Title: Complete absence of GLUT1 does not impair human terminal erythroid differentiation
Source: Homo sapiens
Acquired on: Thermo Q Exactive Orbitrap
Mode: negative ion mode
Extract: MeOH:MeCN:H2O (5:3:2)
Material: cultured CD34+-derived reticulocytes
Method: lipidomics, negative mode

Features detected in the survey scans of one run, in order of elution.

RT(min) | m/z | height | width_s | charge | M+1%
1.96 | 237.9735 | 1.1e4 | 2 | - | -
1.97 | 567.2786 | 5.1e4 | 2 | - | -
1.97 | 285.2436 | 4.1e4 | 5 | - | -
1.97 | 422.3276 | 3.1e4 | 3 | - | -
1.97 | 536.1813 | 2.7e4 | 2 | - | -
1.97 | 526.6726 | 1.6e4 | 2 | - | -
1.97 | 239.1398 | 1.5e4 | 11 | - | -
1.97 | 509.2967 | 1.5e4 | 2 | - | -
1.97 | 139.0501 | 1.4e4 | 4 | - | -
1.97 | 397.3322 | 1.3e4 | 3 | - | -
1.97 | 291.1604 | 1.5e5 | 2 | - | -
1.97 | 497.2913 | 7.7e4 | 2 | 1 | 32
1.97 | 327.2542 | 4.2e4 | 5 | - | -
1.97 | 543.2966 | 4.1e4 | 2 | - | -
1.97 | 514.2662 | 2.9e4 | 2 | - | -
1.97 | 606.2923 | 2.4e4 | 2 | - | -
1.98 | 159.0654 | 1.2e4 | 9 | - | -
1.98 | 201.9054 | 1.1e4 | 6 | - | -
1.98 | 140.0818 | 1.1e4 | 5 | - | -
1.99 | 279.1637 | 1.4e5 | 2 | 1 | 15
1.99 | 519.2964 | 1.1e5 | 4 | 1 | 26
1.99 | 199.1154 | 8.9e4 | 4 | - | -
1.99 | 329.1610 | 8.3e4 | 3 | - | -
1.99 | 347.1716 | 5.6e4 | 3 | - | -
1.99 | 295.1190 | 3.2e4 | 2 | - | -
1.99 | 492.2196 | 2.5e4 | 3 | - | -
1.99 | 427.3427 | 1.2e4 | 2 | - | -
2.00 | 448.1742 | 5.5e4 | 3 | - | -
2.00 | 432.1792 | 5.5e4 | 5 | - | -
2.00 | 438.1775 | 4.8e4 | 3 | - | -
2.00 | 506.3486 | 4.5e4 | 3 | - | -
2.00 | 257.2122 | 4.2e4 | 7 | - | -
2.00 | 126.2677 | 4.0e4 | 2 | - | -
2.00 | 359.1456 | 3.2e4 | 4 | - | -
2.00 | 127.0500 | 1.7e4 | 49 | - | -
2.00 | 174.1127 | 1.7e4 | 41 | - | -
2.00 | 242.0053 | 1.3e4 | 6 | - | -
2.00 | 271.1190 | 1.1e4 | 3 | - | -
2.00 | 969.1878 | 1.1e4 | 4 | - | -
2.00 | 267.2331 | 1.0e4 | 5 | - | -
2.01 | 701.3337 | 9.2e4 | 3 | 1 | 51
2.01 | 393.1720 | 7.3e4 | 3 | - | -
2.01 | 396.1462 | 7.2e4 | 3 | - | -
2.01 | 393.2648 | 5.1e4 | 2 | - | -
2.01 | 483.3330 | 3.1e4 | 2 | - | -
2.01 | 537.3226 | 3.1e4 | 2 | - | -
2.01 | 543.2156 | 2.0e4 | 3 | - | -
2.01 | 453.1684 | 1.8e4 | 8 | - | -
2.01 | 321.2198 | 1.7e4 | 2 | - | -
2.02 | 301.1810 | 1.3e5 | 2 | - | -
2.02 | 171.8844 | 1.2e5 | 40 | - | -
2.02 | 391.1983 | 9.1e4 | 3 | - | -
2.02 | 376.2259 | 8.9e4 | 14 | - | -
2.02 | 305.2119 | 5.2e4 | 3 | - | -
2.02 | 705.4109 | 4.9e4 | 2 | - | -
2.02 | 162.0605 | 4.7e4 | 3 | - | -
2.02 | 183.0111 | 3.7e4 | 3 | - | -
2.02 | 211.9462 | 2.4e4 | 39 | - | -
2.02 | 210.9494 | 2.0e4 | 34 | - | -
2.02 | 409.1457 | 1.9e4 | 3 | - | -
2.02 | 327.1455 | 1.9e4 | 2 | - | -
2.02 | 199.9012 | 1.8e4 | 15 | - | -
2.02 | 224.1289 | 1.4e4 | 11 | - | -
2.02 | 223.0195 | 1.3e4 | 16 | - | -
2.02 | 220.8727 | 1.3e4 | 5 | - | -
2.02 | 243.8861 | 1.2e4 | 2 | - | -
2.02 | 617.3579 | 1.6e5 | 2 | 1 | 32
2.02 | 544.2683 | 1.4e5 | 2 | 1 | 25
2.02 | 495.3808 | 1.4e5 | 2 | - | -
2.02 | 661.3841 | 9.6e4 | 2 | - | -
2.02 | 510.2198 | 8.5e4 | 2 | - | -
2.02 | 429.2136 | 6.1e4 | 3 | - | -
2.02 | 498.3550 | 5.9e4 | 2 | - | -
2.02 | 447.2241 | 4.6e4 | 2 | - | -
2.02 | 435.3594 | 4.0e4 | 2 | - | -
2.02 | 317.2122 | 3.0e4 | 3 | - | -
2.02 | 223.1699 | 2.8e4 | 8 | - | -
2.02 | 1028.1575 | 1.7e4 | 18 | - | -
2.02 | 1117.2111 | 1.6e4 | 21 | - | -
2.02 | 247.8988 | 1.4e4 | 6 | - | -
2.02 | 133.0395 | 1.3e4 | 6 | - | -
2.02 | 142.0862 | 1.2e4 | 7 | - | -
2.03 | 291.2002 | 1.6e5 | 3 | 1 | 15
2.03 | 325.0786 | 8.5e4 | 3 | - | -
2.03 | 1159.1676 | 1.3e4 | 17 | - | -
2.03 | 198.0766 | 1.2e4 | 4 | - | -
2.04 | 568.2680 | 4.4e4 | 4 | - | -
2.04 | 489.3434 | 2.2e4 | 2 | - | -
2.04 | 253.1809 | 2.2e4 | 27 | - | -
2.04 | 141.0530 | 1.3e4 | 6 | - | -
2.04 | 162.8925 | 1.2e4 | 4 | - | -
2.04 | 164.0708 | 1.2e4 | 2 | - | -
2.05 | 385.1874 | 1.5e5 | 3 | 1 | 21
2.05 | 347.2229 | 1.1e5 | 2 | - | -
2.05 | 392.1480 | 5.5e4 | 4 | - | -
2.05 | 408.1427 | 4.6e4 | 8 | - | -
2.05 | 277.2170 | 3.1e4 | 3 | - | -
2.05 | 321.2074 | 2.3e4 | 2 | - | -
2.05 | 538.1970 | 2.2e4 | 2 | - | -
2.05 | 373.0455 | 2.1e4 | 2 | - | -
